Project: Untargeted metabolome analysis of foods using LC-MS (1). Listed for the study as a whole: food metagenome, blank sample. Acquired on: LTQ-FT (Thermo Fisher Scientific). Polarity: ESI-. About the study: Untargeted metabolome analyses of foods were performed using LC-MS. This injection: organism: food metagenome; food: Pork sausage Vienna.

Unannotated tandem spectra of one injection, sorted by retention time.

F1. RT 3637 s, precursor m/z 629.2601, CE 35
285.1572/3
287.2602/3
333.2590/4
541.3574/5
585.2953/100
610.1232/3
611.2357/8

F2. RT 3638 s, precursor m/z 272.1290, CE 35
144.9702/9
146.0631/24
159.0452/100
160.0231/4
187.0960/63
188.0601/3
228.0283/4
230.0895/9
253.0709/3
254.1102/4

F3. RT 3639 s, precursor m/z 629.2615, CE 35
253.2931/2
285.2106/9
287.0331/2
427.2849/4
563.3676/2
585.2545/100
597.2657/3
611.3364/5

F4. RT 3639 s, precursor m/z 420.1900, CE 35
251.1695/4
252.1538/9
253.1666/12
348.3702/41
359.2496/3
360.2446/4
361.3594/2
374.0818/5
376.2566/100
377.2339/6
383.9771/7
402.2198/16
405.9987/4

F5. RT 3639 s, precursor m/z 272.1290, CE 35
108.0743/3
123.1358/5
136.0042/6
137.0038/2
144.8637/14
146.0575/33
147.0278/28
150.1284/2
158.9664/79
160.0562/100
161.1103/5
170.9006/2
174.0095/3
187.0298/37
187.9962/86
189.2399/5
201.9576/4
203.0417/3
210.9955/9
215.1051/5
227.2859/3
229.0019/28
231.0252/13
238.0389/3
245.1399/9
255.2273/33
258.0794/5

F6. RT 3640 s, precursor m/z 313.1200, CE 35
177.9268/3
183.1971/3
199.2100/3
227.1940/4
239.1205/4
241.0797/19
251.2521/7
256.8865/2
267.2251/9
269.1986/42
277.1254/12
285.2389/100
295.2559/21
298.1013/18

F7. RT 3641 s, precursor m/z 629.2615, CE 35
285.2310/3
333.3568/4
541.3210/4
561.6040/2
569.2568/2
585.2443/100
611.3601/3

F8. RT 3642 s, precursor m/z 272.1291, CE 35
143.1463/2
144.9514/5
145.9949/17
146.9611/28
158.9586/94
160.0019/100
161.1483/4
185.2057/5
187.0443/40
188.0499/76
190.1195/5
193.1347/3
211.1054/8
213.1728/4
229.0445/21
230.1004/9
231.2201/7
237.0107/2
237.8876/7
245.1700/5
255.1771/39
257.9442/15

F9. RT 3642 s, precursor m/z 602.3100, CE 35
196.8437/3
254.1130/9
272.3033/7
283.3538/5
288.1025/4
306.1153/100
370.9821/4
384.3895/2
420.3452/2
432.0388/2
480.4920/4
488.2495/4
489.1249/5
506.2986/2
517.0181/4
518.0523/2
528.8165/2
556.1026/9
560.2258/3
564.4171/2
566.4926/6
584.3750/3

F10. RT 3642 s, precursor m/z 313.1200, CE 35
183.0710/4
227.0543/3
241.2266/14
251.0894/4
253.2858/4
267.1077/7
269.2209/36
277.2832/6
281.1987/4
285.2284/100
286.2919/4
294.3099/3
295.1747/25
297.2519/3
298.2168/10

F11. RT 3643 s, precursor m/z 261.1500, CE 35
243.1720/100
245.1565/3

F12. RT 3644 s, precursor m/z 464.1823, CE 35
376.2740/6
420.2561/100

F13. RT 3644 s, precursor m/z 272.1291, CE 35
131.1614/2
145.0228/8
146.0018/16
146.9345/17
159.0081/58
160.0317/100
161.0683/6
187.0832/50
188.0198/71
213.2332/7
215.1345/3
227.0589/2
229.1749/8
230.2765/4
231.1451/13
237.0369/8
237.9753/3
244.9887/2
255.2876/27
257.9850/6

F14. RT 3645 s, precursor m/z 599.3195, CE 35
223.1217/12
241.0040/26
277.1207/5
283.3400/100
315.1835/54
347.2069/5
387.3190/4
419.3846/32
436.4763/7
438.5162/5
470.3883/3
471.0984/3
481.3705/11
508.5570/10
509.7557/21
527.0740/3
531.2724/3
538.7059/3
539.5492/5
552.8918/18
555.1939/13
561.1519/6
562.7889/7
563.4257/8
567.2007/12
581.0694/26
581.8519/5
582.5242/5

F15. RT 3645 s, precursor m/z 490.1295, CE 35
345.0946/2
404.4089/5
407.7488/3
429.3124/3
430.4475/3
432.2663/2
445.3470/7
446.2191/6
447.1223/3
448.1816/9
454.2228/47
455.4091/25
456.3261/100
457.3128/3
464.3368/6
473.5475/7
474.2767/6
477.1879/4

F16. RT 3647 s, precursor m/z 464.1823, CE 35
376.3101/6
420.2601/100

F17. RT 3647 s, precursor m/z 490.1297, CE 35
443.3750/3
446.1902/2
452.1592/5
454.2116/100
454.8974/3
471.5762/2
473.2769/4

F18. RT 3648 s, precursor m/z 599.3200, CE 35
222.9965/5
241.0679/23
247.2358/2
276.1038/3
283.3359/100
284.2177/2
315.1835/16
343.2041/2
365.2855/5
419.3268/27
437.3599/5
444.8170/2
485.4971/4
487.2418/6
508.4547/8
513.8842/3
524.3550/3
535.1372/2
537.2020/2
538.9583/17
553.1596/6
554.0376/4
555.1116/11
563.0183/7
580.0630/2
581.6953/6

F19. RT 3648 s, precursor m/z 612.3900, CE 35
376.3759/2
445.4086/2
448.0523/3
453.0084/9
485.4543/2
506.8008/3
508.4148/100
525.3351/3
534.2470/13
539.4644/5
540.4769/4
550.0161/7
552.3737/21
566.0816/10
568.1371/12
569.0351/3
576.1938/12
580.2488/2
582.3811/3
593.7147/3
595.0268/5

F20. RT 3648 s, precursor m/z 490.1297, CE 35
285.0423/3
295.2238/7
311.0813/2
345.0193/2
445.4581/11
447.6862/3
448.3247/11
454.2251/46
455.3264/30
456.1793/100
474.1477/6
475.0508/4
477.1457/8

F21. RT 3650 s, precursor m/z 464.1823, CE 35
376.3742/6
420.2751/100
428.1399/2

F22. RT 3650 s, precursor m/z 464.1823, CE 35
376.3694/4
377.3722/5
402.4898/5
419.1786/3
420.4013/34
421.2974/100
429.1647/3
446.6581/3

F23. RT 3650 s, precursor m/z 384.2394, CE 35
247.2604/17
291.2619/11
304.3428/6
309.2876/100
310.2579/3
322.3289/17
327.3672/4
348.2444/4
349.2413/4
366.2667/49
367.0905/2
370.2259/4

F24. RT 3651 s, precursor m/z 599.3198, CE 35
241.0484/81
259.0871/3
287.2598/6
298.3539/4
315.1653/100
416.2927/6
419.4717/57
451.4856/9
467.0506/5
469.1329/7
486.2253/4
493.7359/4
494.4417/13
503.2351/5
508.4073/9
509.2036/11
511.8017/9
513.5074/4
524.5588/7
531.4163/7
536.4826/10
538.6181/4
539.4260/17
553.1266/29
555.1968/25
581.3662/44
582.0601/4
583.8919/14

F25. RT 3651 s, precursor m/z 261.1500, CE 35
217.0898/2
243.0942/100
245.0714/3

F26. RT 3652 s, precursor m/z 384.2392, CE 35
247.3080/27
248.3007/2
291.2083/11
304.2847/4
309.2542/100
310.1810/2
322.3488/14
327.3586/4
340.2720/18
341.3369/2
348.2902/8
366.3353/57
367.2089/2
370.2634/5

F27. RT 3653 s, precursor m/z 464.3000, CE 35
376.2428/6
402.3405/5
420.2605/100
428.1237/3
446.2506/3

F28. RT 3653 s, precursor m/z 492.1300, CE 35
205.9513/3
268.9387/2
404.2753/2
427.9724/2
430.1706/3
432.0184/5
445.4183/9
446.2542/5
447.3708/3
448.2716/9
454.1922/43
455.3926/42
456.2999/100
473.8576/6
476.3103/3
477.2729/7

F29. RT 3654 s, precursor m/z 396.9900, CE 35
248.9824/100
249.9556/7
256.2291/3
261.2088/2
262.0292/2
277.8778/3
283.9393/10
284.9194/4
288.3033/3
310.9520/5
312.0748/3
337.4192/2
351.2170/6
352.1799/2
353.0594/5
360.1501/40
361.2948/13
378.7806/9
379.4203/8
381.2314/3
382.0919/8

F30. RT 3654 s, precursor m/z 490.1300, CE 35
386.0753/2
446.1440/4
452.2939/3
454.1664/100
455.2758/3
472.4850/4

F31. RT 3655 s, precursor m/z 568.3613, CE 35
508.4254/100

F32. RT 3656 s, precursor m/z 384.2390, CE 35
247.2199/27
291.2838/17
309.2609/100
310.3030/3
322.2474/18
327.3968/4
340.2245/20
340.9827/2
348.2731/6
366.2579/56
367.2063/2
370.2141/3

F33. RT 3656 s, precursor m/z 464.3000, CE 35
376.2412/7
402.4471/22
418.3051/2
420.3605/100
428.1251/6
446.4297/9

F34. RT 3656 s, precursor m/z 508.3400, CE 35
224.1303/47
242.0815/34
254.2044/23
279.2550/12
281.2652/16
359.9304/22
364.3194/21
392.1842/35
394.2171/14
396.6771/12
402.3562/18
407.1284/41
409.4655/13
420.2869/48
421.2276/30
425.0529/37
434.4820/15
446.5353/17
454.3548/29
464.3019/86
470.2641/83
471.4356/34
472.2788/100
473.1467/22
479.2415/20
490.0822/43
491.1170/24
498.7036/44

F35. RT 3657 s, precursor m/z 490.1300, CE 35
406.7652/6
444.5587/10
452.1307/21
454.3266/100

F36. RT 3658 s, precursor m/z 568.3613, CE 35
508.3643/100

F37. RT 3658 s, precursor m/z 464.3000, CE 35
154.0838/2
376.3716/10
402.2873/31
420.2660/100
426.1372/4
428.2664/4
446.4224/9

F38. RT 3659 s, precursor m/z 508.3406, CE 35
283.3562/100
420.3268/5
464.2122/4
470.2258/4
472.1280/6

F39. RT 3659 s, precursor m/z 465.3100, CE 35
224.2470/2
351.3837/3
377.2246/10
385.3170/4
391.4039/4
401.4272/7
403.3839/32
407.3011/6
419.1810/6
419.7978/4
421.3289/100
427.2797/4
429.2099/7
430.0548/7
446.4543/7
447.2856/14
447.9842/3
450.0839/5

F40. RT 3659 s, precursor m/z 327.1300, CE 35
134.0844/5
148.0440/17
180.0888/25
237.1100/5
239.1836/2
255.1032/4
281.1004/3
283.3266/11
291.2947/4
299.2572/100
309.2636/33
312.2971/9

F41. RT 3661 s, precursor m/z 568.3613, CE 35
508.3782/100

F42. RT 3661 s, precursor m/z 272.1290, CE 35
143.0629/4
144.9109/7
145.9336/23
158.9525/100
160.0407/4
186.9663/69
228.1024/3
230.1071/7
254.1397/3

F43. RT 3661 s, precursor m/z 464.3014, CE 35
261.0188/2
297.9560/3
301.1582/2
325.2776/2
373.3937/2
375.2910/2
377.2721/4
380.0127/3
385.3694/5
389.0521/3
401.2651/3
405.2358/5
406.9106/14
419.0658/8
420.1749/23
421.2478/100
427.2293/6
428.2814/10
429.1508/15
430.2677/6
432.4315/4
447.2548/23
450.2032/2
451.3092/3

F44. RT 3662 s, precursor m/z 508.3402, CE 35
242.0665/3
283.3439/100
464.2655/7
470.2813/5
472.1663/5
491.2767/2

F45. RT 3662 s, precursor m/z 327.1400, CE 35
133.8625/10
148.0367/20
170.9944/3
176.1062/4
180.1360/33
195.1208/3
219.1740/3
227.2481/3
235.1077/2
237.1831/3
243.2690/5
265.2453/15
267.2083/3
269.0350/3
273.1973/9
277.3374/5
281.1772/3
283.2262/32
284.2700/3
285.2939/6
288.9932/8
291.0732/12
295.0887/7
299.2205/100
309.1631/69
311.1762/3
312.2068/16
313.3005/3

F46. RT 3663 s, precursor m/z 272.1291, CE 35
143.0597/4
145.0513/11
145.9862/18
159.0210/100
160.0293/4
187.0801/63
187.9942/5
214.2507/2
230.1051/9
254.2609/5

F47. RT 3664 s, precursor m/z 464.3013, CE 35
316.3567/4
321.2447/4
328.9318/5
351.3253/7
355.2763/4
365.3970/3
375.1144/3
376.1631/3
400.3287/13
402.4073/51
403.4559/50
404.3169/6
407.1720/12
408.0270/11
415.1782/3
419.2946/14
420.3594/29
421.2713/100
422.1999/3
429.3283/18
429.9644/21
431.1264/3
438.0449/3
438.8677/3
446.8525/33
447.9567/19
450.1858/9
451.1970/10

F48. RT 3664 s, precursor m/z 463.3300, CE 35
136.8294/3
154.0966/61
164.0452/3
277.2181/3
301.2666/3
326.1378/8
327.3399/8
330.2358/4
351.0819/3
352.8632/3
375.3346/37
399.7517/6
401.4599/24
402.3579/100
404.4628/3
405.2112/6
406.2846/6
417.3103/7
419.2330/50
420.4234/46
425.1672/3
426.2908/7
427.2491/10
428.2731/23
445.3913/16
446.2762/26
448.0555/11
448.9057/5

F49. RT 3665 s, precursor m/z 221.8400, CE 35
96.9231/2
173.0305/4
177.1708/10
179.0889/8
183.9431/5
184.7925/3
191.0605/5
193.0352/5
194.1304/5
201.9656/3
203.9246/100
204.9313/6
206.2321/2

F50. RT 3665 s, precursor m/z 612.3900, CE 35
254.1518/2
268.0637/3
309.2582/2
340.2557/3
349.0483/4
461.3571/4
473.3029/16
477.0672/2
505.3724/3
508.4756/100
527.7039/3
534.5429/7
540.3655/8
543.7964/6
551.6976/3
552.3876/14
554.8914/3
566.8049/6
568.3405/14
569.3362/2
575.6219/3
576.2877/4
593.8168/8
595.4591/2

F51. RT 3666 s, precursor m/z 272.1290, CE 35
143.0933/4
144.9963/10
146.0249/25
146.9655/4
148.0946/3
159.0653/100
160.1962/3
187.1233/75
189.1486/2
201.1606/2
213.2035/2
226.9380/7
227.9380/4
229.9942/13
235.0808/2
243.9494/3
254.2798/7
255.2022/2
